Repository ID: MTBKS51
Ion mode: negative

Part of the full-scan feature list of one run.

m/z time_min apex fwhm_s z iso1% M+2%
1179.848 17.20 6.0e1 6 - - -
735.556 17.20 6.0e1 5 - - -
557.394 17.20 5.7e1 3 - - -
991.709 17.20 4.7e1 6 - - -
761.612 17.20 4.6e1 4 - - -
485.284 17.20 3.8e1 2 - - -
754.602 17.20 3.2e1 6 - - -
794.607 17.20 2.7e1 8 - - -
1024.728 17.20 2.2e1 4 - - -
997.685 17.20 2.1e1 5 - - -
200.857 17.21 5.1e1 13 - - -
805.612 17.21 4.6e1 7 - - -
726.561 17.21 4.1e1 5 - - -
199.852 17.21 3.6e1 6 - - -
988.642 17.21 3.0e1 9 - - -
1064.760 17.21 2.2e1 8 - - -
957.654 17.22 6.2e1 4 - - -
922.656 17.22 4.7e1 5 - - -
911.666 17.22 4.3e1 8 - - -
975.653 17.22 2.3e1 4 - - -
489.393 17.22 2.3e1 7 - - -
628.453 17.23 2.7e1 4 - - -
790.581 17.23 2.5e1 3 - - -
1036.726 17.23 5.3e1 17 - - -
789.556 17.23 4.1e1 5 - - -
1019.705 17.23 3.7e1 4 1 64 -
1009.729 17.23 3.5e1 3 - - -
751.580 17.23 2.5e1 10 - - -
986.655 17.23 2.5e1 4 - - -
802.592 17.23 2.4e1 5 - - -
675.565 17.23 2.0e1 6 - - -
947.670 17.24 6.9e1 29 - - -
1037.745 17.24 5.2e1 12 - - -
965.682 17.24 3.0e1 3 - - -
1127.760 17.24 1.5e1 6 - - -
905.661 17.25 7.0e1 12 - - -
891.676 17.25 5.8e1 8 - - -
349.236 17.25 5.6e1 3 - - -
468.326 17.25 3.8e1 6 - - -
496.332 17.26 3.9e1 13 - - -
